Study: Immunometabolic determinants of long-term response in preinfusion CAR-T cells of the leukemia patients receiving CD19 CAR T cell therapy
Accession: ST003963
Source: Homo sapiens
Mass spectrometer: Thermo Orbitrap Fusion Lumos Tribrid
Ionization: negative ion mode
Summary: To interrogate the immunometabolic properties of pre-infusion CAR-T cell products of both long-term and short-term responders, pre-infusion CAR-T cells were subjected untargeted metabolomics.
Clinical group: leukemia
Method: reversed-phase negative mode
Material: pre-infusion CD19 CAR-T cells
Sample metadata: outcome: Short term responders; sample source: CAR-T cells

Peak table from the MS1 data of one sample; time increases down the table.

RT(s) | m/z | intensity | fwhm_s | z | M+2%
251 | 613.1476 | 6.4e4 | 4 | - | -
251 | 378.9932 | 5.0e4 | 7 | - | -
251 | 306.0036 | 4.8e4 | 4 | - | -
252 | 309.9980 | 2.8e5 | 6 | - | -
252 | 566.0499 | 4.7e4 | 5 | - | -
253 | 356.0036 | 6.9e4 | 6 | - | -
253 | 117.0559 | 6.7e4 | 18 | - | -
253 | 118.9270 | 4.8e4 | 19 | - | -
254 | 217.1194 | 8.5e4 | 3 | - | -
255 | 135.9021 | 8.2e4 | 3 | - | -
255 | 134.8948 | 5.3e4 | 13 | - | -
255 | 111.0202 | 1.1e5 | 10 | - | -
256 | 189.1488 | 1.5e5 | 3 | 1 | -
256 | 115.9209 | 1.2e5 | 15 | - | -
256 | 173.9264 | 8.4e4 | 17 | - | -
257 | 126.9052 | 1.5e5 | 15 | - | -
257 | 598.6980 | 5.4e4 | 3 | 2 | -
258 | 229.8745 | 4.9e4 | 11 | - | -
258 | 233.9310 | 1.0e5 | 16 | - | -
258 | 135.9022 | 9.8e4 | 6 | - | -
258 | 160.8423 | 8.3e4 | 10 | - | -
258 | 129.9366 | 6.5e4 | 15 | - | -
258 | 201.1264 | 5.1e4 | 3 | - | -
258 | 252.9164 | 4.6e4 | 14 | - | -
259 | 225.8975 | 3.1e5 | 11 | - | -
259 | 117.9288 | 1.6e5 | 10 | - | -
259 | 472.1589 | 1.3e5 | 3 | 1 | -
259 | 352.8540 | 1.3e5 | 14 | 1 | -
259 | 198.9377 | 1.1e5 | 17 | - | -
259 | 157.8633 | 1.0e5 | 10 | - | -
259 | 420.8415 | 8.9e4 | 14 | - | -
259 | 239.9032 | 8.8e4 | 15 | - | -
259 | 197.9036 | 7.3e4 | 12 | - | -
259 | 162.8394 | 6.8e4 | 10 | - | -
259 | 159.8604 | 6.5e4 | 10 | - | -
259 | 219.8457 | 6.0e4 | 11 | - | -
259 | 180.9737 | 5.6e4 | 17 | - | -
259 | 237.0964 | 5.4e4 | 3 | - | -
259 | 206.9720 | 4.9e4 | 15 | - | -
259 | 180.8999 | 4.9e4 | 14 | - | -
259 | 261.8511 | 4.5e4 | 15 | - | -
259 | 174.9564 | 3.2e5 | 33 | - | -
259 | 146.9662 | 1.4e5 | 14 | - | -
259 | 158.9789 | 6.4e4 | 17 | - | -
259 | 202.0519 | 5.6e4 | 3 | - | -
260 | 146.9389 | 2.9e5 | 16 | - | -
260 | 111.0202 | 1.1e5 | 4 | - | -
260 | 307.8563 | 9.8e4 | 14 | - | -
260 | 227.8945 | 9.4e4 | 11 | - | -
261 | 197.8091 | 1.3e5 | 9 | - | -
261 | 195.8118 | 1.0e5 | 8 | - | -
261 | 127.8704 | 9.0e4 | 10 | - | -
261 | 199.8064 | 5.9e4 | 9 | - | -
261 | 129.9760 | 4.8e4 | 13 | - | -
262 | 209.8335 | 7.3e4 | 10 | - | -
262 | 676.2455 | 5.7e4 | 3 | 2 | -
262 | 205.8390 | 2.4e5 | 10 | - | -
262 | 125.8734 | 1.5e5 | 10 | - | -
262 | 258.9159 | 4.6e4 | 14 | - | -
263 | 217.8656 | 2.2e5 | 10 | - | -
263 | 207.8363 | 2.2e5 | 10 | - | -
263 | 135.9022 | 7.1e4 | 4 | - | -
263 | 371.9013 | 4.7e4 | 13 | - | -
264 | 102.9489 | 5.3e4 | 17 | - | -
264 | 730.7536 | 4.7e4 | 3 | 2 | -
264 | 285.9090 | 4.9e4 | 14 | - | -
265 | 199.0083 | 1.5e5 | 5 | 1 | -
265 | 126.9052 | 1.5e5 | 10 | - | -
267 | 161.0459 | 1.7e5 | 286 | - | -
267 | 237.0964 | 9.0e4 | 3 | - | -
269 | 105.0742 | 1.6e5 | 2 | - | -
269 | 271.0298 | 7.3e4 | 6 | - | -
269 | 528.1255 | 5.7e4 | 4 | - | -
270 | 354.0654 | 2.8e5 | 4 | 1 | -
270 | 133.0603 | 2.3e5 | 3 | - | -
270 | 392.0375 | 2.3e5 | 4 | - | -
270 | 151.3261 | 2.1e5 | 3 | - | -
270 | 172.0496 | 2.0e5 | 5 | - | -
270 | 202.0993 | 1.8e5 | 3 | - | -
270 | 363.0781 | 1.6e5 | 5 | - | -
270 | 285.9646 | 1.6e5 | 6 | - | -
270 | 152.0742 | 1.5e5 | 3 | - | -
270 | 529.1174 | 1.5e5 | 3 | - | -
270 | 562.0581 | 1.4e5 | 3 | 1 | 39
270 | 201.9988 | 1.4e5 | 3 | - | -
270 | 361.0643 | 1.3e5 | 3 | - | -
270 | 149.0649 | 1.2e5 | 3 | - | -
270 | 325.1189 | 1.0e5 | 3 | - | -
270 | 352.0662 | 1.0e5 | 3 | - | -
270 | 601.0429 | 9.6e4 | 4 | - | -
270 | 358.0653 | 9.1e4 | 3 | - | -
270 | 202.1023 | 8.6e4 | 5 | - | -
270 | 150.8142 | 8.4e4 | 3 | - | -
270 | 327.1071 | 8.1e4 | 3 | - | -
270 | 324.1278 | 7.6e4 | 3 | - | -
270 | 472.9882 | 7.5e4 | 6 | - | -
270 | 726.1624 | 7.3e4 | 3 | - | -
270 | 543.1548 | 6.4e4 | 5 | - | -
270 | 775.1027 | 5.6e4 | 3 | - | -
270 | 201.6815 | 5.6e4 | 3 | - | -
270 | 758.1005 | 5.6e4 | 4 | 1 | 43
270 | 620.0905 | 5.6e4 | 5 | - | -
270 | 231.0878 | 5.2e4 | 11 | - | -
270 | 120.0569 | 5.1e4 | 4 | - | -
270 | 294.9602 | 5.0e4 | 4 | - | -
270 | 175.0572 | 4.9e4 | 5 | - | -
270 | 742.1302 | 4.7e4 | 3 | - | -
270 | 159.0075 | 4.6e4 | 5 | - | -
270 | 296.9610 | 4.5e4 | 5 | - | -
270 | 249.0190 | 4.5e4 | 5 | - | -
270 | 340.0927 | 4.4e4 | 4 | - | -
270 | 311.9127 | 2.8e5 | 5 | - | -
270 | 202.0963 | 2.7e5 | 5 | - | -
270 | 269.9701 | 2.7e5 | 4 | - | -
270 | 202.4747 | 1.4e5 | 3 | 3 | -
270 | 808.3127 | 1.3e5 | 6 | - | -
270 | 365.0761 | 1.2e5 | 3 | - | -
270 | 240.9669 | 1.2e5 | 6 | - | -
270 | 189.0268 | 1.0e5 | 5 | - | -
270 | 202.1058 | 1.0e5 | 7 | - | -
270 | 236.0485 | 9.3e4 | 5 | - | -
270 | 546.0875 | 8.1e4 | 3 | 1 | -
270 | 630.0460 | 7.9e4 | 4 | - | -
270 | 143.0716 | 7.9e4 | 20 | - | -
270 | 271.9673 | 7.5e4 | 5 | - | -
270 | 394.0342 | 7.4e4 | 3 | - | -
270 | 579.0609 | 7.4e4 | 3 | - | -
270 | 187.0615 | 6.8e4 | 14 | - | -
270 | 249.0005 | 6.3e4 | 6 | - | -
270 | 387.0581 | 6.0e4 | 3 | - | -
270 | 748.1450 | 5.9e4 | 4 | 1 | -
270 | 201.0714 | 5.6e4 | 5 | - | -
270 | 178.2921 | 5.3e4 | 3 | - | -
270 | 211.0261 | 5.0e4 | 4 | - | -
270 | 378.0468 | 4.8e4 | 4 | - | -
270 | 235.0035 | 4.8e4 | 6 | - | -
270 | 170.9874 | 4.6e4 | 5 | - | -
271 | 117.9288 | 1.4e5 | 90 | - | -
271 | 209.0291 | 1.3e5 | 5 | - | -
271 | 207.0054 | 1.1e5 | 6 | - | -
271 | 346.1098 | 9.5e4 | 5 | - | -
271 | 291.9991 | 8.9e4 | 5 | - | -
271 | 575.0922 | 8.1e4 | 5 | - | -
271 | 259.0034 | 6.6e4 | 6 | - | -
271 | 537.1381 | 6.6e4 | 4 | - | -
271 | 551.0989 | 6.4e4 | 4 | - | -
271 | 456.9935 | 6.2e4 | 5 | - | -
271 | 279.9299 | 4.7e4 | 5 | - | -
271 | 254.9913 | 4.7e4 | 6 | - | -
271 | 287.9616 | 4.5e4 | 7 | - | -
271 | 201.3522 | 4.5e4 | 6 | - | -
271 | 277.9327 | 3.3e5 | 5 | - | -
271 | 313.9096 | 2.7e5 | 5 | - | -
271 | 267.9984 | 1.1e5 | 6 | - | -
271 | 414.0192 | 9.6e4 | 5 | - | -
271 | 144.9920 | 9.1e4 | 165 | - | -
271 | 315.9065 | 8.8e4 | 5 | - | -
271 | 219.0456 | 5.4e4 | 6 | - | -
272 | 1060.9279 | 1.6e5 | 3 | 2 | -
272 | 235.0232 | 1.3e5 | 6 | - | -
272 | 424.0480 | 1.2e5 | 6 | - | -
272 | 201.6857 | 1.1e5 | 6 | - | -
272 | 293.9981 | 5.2e4 | 6 | - | -
272 | 345.9758 | 6.1e4 | 7 | - | -
272 | 257.8194 | 5.2e4 | 88 | - | -
272 | 255.8224 | 5.1e4 | 88 | - | -
272 | 363.9811 | 4.6e4 | 5 | - | -
273 | 241.0402 | 1.6e5 | 5 | - | -
273 | 318.9834 | 6.1e4 | 6 | - | -
273 | 492.9470 | 5.2e4 | 5 | 1 | 40
273 | 229.1557 | 4.9e4 | 3 | - | -
274 | 152.1168 | 1.6e5 | 4 | - | -
274 | 129.0195 | 8.6e4 | 91 | - | -
274 | 181.0508 | 1.2e5 | 3 | - | -
274 | 188.0914 | 7.9e4 | 3 | 1 | -
274 | 351.0245 | 4.8e4 | 4 | - | -
275 | 274.0893 | 1.4e5 | 4 | 1 | -
275 | 126.9052 | 1.6e5 | 5 | - | -
277 | 198.9377 | 8.7e4 | 56 | - | -
277 | 233.9310 | 7.9e4 | 87 | - | -
278 | 225.8975 | 2.1e5 | 61 | - | -
278 | 127.0151 | 1.3e5 | 140 | - | -
278 | 135.9022 | 6.5e4 | 54 | - | -
278 | 420.8416 | 6.1e4 | 60 | - | -
278 | 129.9366 | 5.6e4 | 86 | - | -
278 | 202.0548 | 8.9e4 | 7 | - | -
278 | 352.8541 | 8.6e4 | 57 | - | -
278 | 201.6831 | 7.3e4 | 13 | - | -
278 | 227.8945 | 7.2e4 | 54 | - | -
279 | 307.8563 | 8.2e4 | 61 | - | -
279 | 123.9466 | 7.6e4 | 79 | - | -
279 | 102.9489 | 5.6e4 | 90 | - | -
280 | 217.8657 | 1.9e5 | 60 | - | -
280 | 159.8604 | 5.2e4 | 53 | - | -
280 | 258.9160 | 4.8e4 | 88 | - | -
281 | 180.8999 | 4.8e4 | 73 | - | -
282 | 125.8734 | 1.3e5 | 54 | - | -
282 | 157.8633 | 8.7e4 | 59 | - | -
282 | 197.8091 | 1.7e5 | 35 | - | -
282 | 126.9052 | 1.7e5 | 10 | - | -
282 | 195.8118 | 1.5e5 | 35 | - | -
282 | 124.1221 | 1.5e5 | 3 | - | -
282 | 115.9209 | 8.6e4 | 20 | - | -
282 | 234.1202 | 5.3e4 | 3 | - | -
283 | 145.9311 | 3.2e5 | 87 | - | -
283 | 215.8686 | 3.0e5 | 53 | - | -
283 | 207.8363 | 2.4e5 | 53 | - | -
283 | 239.9032 | 7.5e4 | 86 | - | -
284 | 209.8335 | 7.6e4 | 56 | - | -
285 | 173.9264 | 6.4e4 | 86 | - | -
285 | 202.0485 | 6.0e4 | 7 | - | -
285 | 455.0981 | 5.3e4 | 5 | - | -
286 | 205.8390 | 2.4e5 | 53 | - | -
286 | 202.4725 | 6.1e4 | 9 | - | -
286 | 172.0983 | 4.9e4 | 5 | - | -
286 | 146.9389 | 2.8e5 | 90 | - | -
286 | 127.8704 | 8.0e4 | 54 | - | -
287 | 199.8065 | 7.9e4 | 35 | - | -
288 | 160.8424 | 1.0e5 | 88 | - | -
288 | 243.0333 | 6.2e4 | 3 | - | -
288 | 202.0462 | 4.5e4 | 5 | - | -
289 | 201.6857 | 6.8e4 | 11 | - | -
289 | 247.1283 | 5.3e4 | 3 | - | -
289 | 197.9036 | 5.1e4 | 58 | - | -
290 | 404.0157 | 1.5e5 | 3 | 1 | -
290 | 202.0900 | 2.7e5 | 12 | 1 | -
290 | 201.0790 | 6.8e4 | 6 | - | -
290 | 229.8746 | 5.1e4 | 85 | - | -
291 | 180.9737 | 6.0e4 | 86 | - | -
292 | 202.0505 | 6.4e4 | 11 | - | -
292 | 420.1452 | 6.2e4 | 3 | - | -
292 | 236.9294 | 5.7e4 | 87 | - | -
292 | 171.0124 | 2.6e5 | 3 | 1 | -
294 | 111.0201 | 1.0e5 | 2 | - | -
294 | 812.4293 | 5.4e4 | 3 | 2 | -
295 | 230.1018 | 3.2e5 | 4 | 1 | -
295 | 221.8425 | 4.7e4 | 85 | - | -
295 | 202.4752 | 6.4e4 | 10 | - | -
296 | 159.0666 | 3.1e5 | 7 | 1 | -
297 | 178.0513 | 9.6e4 | 3 | - | -
298 | 162.8394 | 9.2e4 | 88 | - | -
298 | 112.9994 | 2.4e5 | 31 | - | -
299 | 111.0201 | 1.1e5 | 5 | - | -
301 | 157.0510 | 1.3e5 | 35 | 1 | -
301 | 202.4735 | 8.4e4 | 5 | - | -
301 | 202.0454 | 7.0e4 | 7 | - | -
301 | 202.0376 | 5.4e4 | 6 | - | -
302 | 121.0297 | 1.5e5 | 21 | 1 | 7
302 | 219.8457 | 6.8e4 | 85 | - | -
303 | 165.0196 | 3.0e5 | 13 | 1 | -
303 | 126.9052 | 1.5e5 | 3 | - | -
303 | 178.0513 | 4.5e4 | 3 | - | -
303 | 225.0078 | 8.8e4 | 3 | - | -
304 | 202.0994 | 1.1e5 | 3 | - | -
304 | 187.8615 | 4.5e4 | 88 | - | -
305 | 394.8911 | 4.8e4 | 84 | - | -
306 | 202.0580 | 1.7e5 | 27 | - | -
306 | 127.0767 | 5.3e4 | 18 | - | -
307 | 277.0833 | 5.6e4 | 3 | - | -
307 | 734.3775 | 1.0e5 | 3 | 2 | -
308 | 199.0989 | 6.0e4 | 9 | - | -
308 | 808.3128 | 4.9e4 | 20 | - | -
308 | 192.9294 | 4.8e4 | 87 | - | -
309 | 257.0492 | 6.6e4 | 3 | 1 | -
310 | 202.0612 | 1.9e5 | 34 | - | -
310 | 215.0925 | 1.2e5 | 12 | - | -
311 | 126.9052 | 1.8e5 | 9 | - | -
311 | 202.0549 | 6.9e4 | 5 | - | -
312 | 201.6832 | 8.1e4 | 4 | - | -
312 | 129.9760 | 6.3e4 | 84 | - | -
312 | 326.9037 | 4.7e4 | 84 | - | -
312 | 186.1139 | 1.7e5 | 3 | 1 | -
313 | 185.0822 | 7.6e4 | 13 | 1 | -
314 | 808.3116 | 4.8e4 | 3 | - | -
315 | 273.0983 | 2.2e5 | 5 | 1 | -
315 | 129.0559 | 9.3e4 | 58 | - | -
316 | 217.1082 | 6.9e4 | 4 | - | -
316 | 417.0364 | 6.5e4 | 3 | - | -
316 | 209.0452 | 4.9e4 | 3 | - | -
318 | 165.0754 | 9.0e4 | 3 | - | -
318 | 112.9994 | 2.3e5 | 48 | - | -
320 | 202.0538 | 8.6e4 | 6 | - | -
320 | 231.0878 | 4.5e4 | 5 | - | -
321 | 131.0716 | 1.2e5 | 18 | - | -
322 | 185.0281 | 8.1e4 | 8 | 1 | -
323 | 159.0666 | 2.2e5 | 5 | 1 | -
324 | 130.9928 | 1.2e5 | 53 | - | -
324 | 195.0647 | 7.5e4 | 3 | - | -
326 | 202.4729 | 7.3e4 | 8 | - | -
326 | 273.0982 | 2.0e5 | 4 | 1 | -
327 | 179.0353 | 6.5e4 | 6 | - | -
329 | 201.6821 | 6.1e4 | 7 | - | -
329 | 239.0928 | 4.8e4 | 4 | - | -
329 | 253.0753 | 4.5e4 | 5 | - | -
330 | 145.0873 | 7.1e4 | 7 | - | -
335 | 292.0634 | 7.0e4 | 3 | - | -
335 | 165.0753 | 2.5e5 | 3 | 1 | -
335 | 275.0732 | 2.2e5 | 3 | 1 | -
335 | 352.0083 | 7.3e4 | 3 | 1 | -
335 | 307.0108 | 5.2e4 | 2 | - | -
335 | 206.0816 | 5.1e4 | 3 | - | -
336 | 135.0450 | 5.9e4 | 21 | - | -
337 | 179.0353 | 1.1e5 | 6 | - | -
338 | 261.1344 | 8.5e4 | 3 | - | -
338 | 215.0924 | 5.5e4 | 8 | - | -
339 | 202.0581 | 1.9e5 | 3 | - | -
339 | 200.1309 | 8.1e4 | 3 | - | -
339 | 202.1024 | 7.7e4 | 4 | - | -
340 | 313.0809 | 2.4e5 | 3 | 1 | -
340 | 203.0810 | 7.0e4 | 3 | - | -
340 | 229.1084 | 5.5e4 | 4 | - | -
340 | 330.0711 | 4.6e4 | 3 | - | -
340 | 436.0212 | 6.1e4 | 3 | - | -
340 | 202.0447 | 6.0e4 | 6 | - | -
340 | 808.3119 | 5.6e4 | 28 | - | -
342 | 127.0767 | 1.7e5 | 5 | - | -
342 | 231.1239 | 7.4e4 | 3 | - | -
342 | 207.0116 | 8.6e4 | 4 | - | -
343 | 202.0994 | 1.1e5 | 7 | - | -
344 | 146.9662 | 2.4e5 | 88 | - | -
345 | 202.0422 | 6.5e4 | 4 | - | -
346 | 202.0900 | 2.9e5 | 23 | - | -
346 | 145.0873 | 6.2e4 | 14 | - | -
346 | 343.1402 | 6.2e4 | 4 | - | -
347 | 163.0405 | 4.8e4 | 5 | - | -
348 | 168.9898 | 7.6e4 | 40 | - | -
348 | 153.0309 | 7.0e4 | 12 | - | -
350 | 199.0989 | 1.4e5 | 6 | - | -
350 | 155.1081 | 5.5e4 | 5 | - | -
350 | 173.0822 | 2.7e5 | 4 | 1 | -
350 | 201.6853 | 7.9e4 | 9 | - | -
351 | 226.9951 | 1.8e5 | 47 | - | -
351 | 202.0518 | 7.4e4 | 5 | - | -
351 | 158.9789 | 7.4e4 | 92 | - | -
351 | 162.9991 | 8.6e4 | 46 | - | -
351 | 297.1347 | 5.8e4 | 4 | - | -
352 | 209.0793 | 1.5e5 | 3 | - | -
352 | 202.4750 | 7.8e4 | 4 | - | -
353 | 125.0974 | 9.1e4 | 3 | - | -
353 | 202.0447 | 4.6e4 | 7 | - | -
354 | 309.9638 | 5.7e4 | 3 | - | -
354 | 189.1137 | 5.7e4 | 3 | - | -
356 | 202.0549 | 1.2e5 | 7 | - | -
357 | 228.9941 | 2.0e5 | 26 | - | -
357 | 202.0457 | 6.8e4 | 2 | - | -
357 | 201.6870 | 6.2e4 | 6 | - | -
359 | 229.1084 | 9.4e4 | 3 | - | -
360 | 106.0412 | 1.7e5 | 3 | - | -
360 | 109.0409 | 1.3e5 | 5 | - | -
360 | 111.0202 | 1.2e5 | 91 | - | -
360 | 137.0358 | 9.4e4 | 346 | - | -
360 | 125.0358 | 9.1e4 | 4 | - | -
360 | 122.0360 | 8.0e4 | 2 | - | -
360 | 141.0308 | 7.0e4 | 19 | - | -
360 | 136.0518 | 6.2e4 | 3 | - | -
360 | 148.0519 | 5.6e4 | 4 | - | -
360 | 152.0468 | 4.6e4 | 4 | - | -
360 | 126.9052 | 1.6e5 | 47 | - | -
360 | 128.0355 | 1.2e5 | 143 | - | -
360 | 134.0363 | 6.9e4 | 4 | - | -
362 | 202.0609 | 2.9e5 | 3 | - | -
362 | 202.0549 | 1.4e5 | 3 | - | -
362 | 202.0489 | 8.9e4 | 7 | - | -
362 | 165.0308 | 5.9e4 | 10 | - | -
362 | 174.9992 | 5.9e4 | 55 | - | -
362 | 223.0285 | 7.7e4 | 3 | - | -
363 | 202.0896 | 3.3e5 | 3 | - | -
363 | 126.9052 | 2.0e5 | 4 | - | -
363 | 171.1030 | 4.6e4 | 11 | - | -
364 | 227.0928 | 2.7e5 | 3 | 1 | -
365 | 214.1449 | 8.5e4 | 3 | - | -
366 | 202.0931 | 2.5e5 | 4 | - | -
367 | 202.1025 | 8.3e4 | 2 | - | -
367 | 182.0098 | 6.2e4 | 11 | - | -
368 | 138.0199 | 1.7e5 | 3 | - | -
368 | 112.9994 | 2.2e5 | 7 | - | -
369 | 202.0381 | 4.7e4 | 16 | - | -
369 | 201.6833 | 1.4e5 | 2 | - | -
369 | 202.4728 | 1.0e5 | 3 | - | -
369 | 202.1057 | 7.9e4 | 2 | - | -
370 | 145.0873 | 9.6e4 | 4 | - | -
371 | 202.0550 | 1.1e5 | 6 | - | -
374 | 126.9052 | 2.3e5 | 17 | - | -
374 | 106.0412 | 9.6e4 | 14 | - | -
376 | 202.0993 | 1.5e5 | 7 | - | -
376 | 255.0265 | 8.2e4 | 48 | - | -
376 | 215.8688 | 7.8e4 | 13 | - | -
376 | 212.0314 | 5.0e4 | 4 | - | -
376 | 249.0325 | 4.5e4 | 2 | - | -
376 | 257.1396 | 4.5e4 | 5 | - | -
376 | 137.0247 | 1.4e5 | 5 | 1 | 32
376 | 315.1453 | 8.1e4 | 5 | - | -
376 | 191.0139 | 5.4e4 | 43 | - | -
377 | 223.0286 | 1.5e5 | 3 | - | -
377 | 299.0159 | 6.7e4 | 39 | - | -
378 | 196.0259 | 7.4e4 | 4 | - | -
378 | 202.1122 | 5.4e4 | 8 | - | -
378 | 180.9899 | 2.8e5 | 24 | - | -
378 | 371.0309 | 1.2e5 | 3 | - | -
379 | 269.0055 | 8.5e4 | 62 | - | -
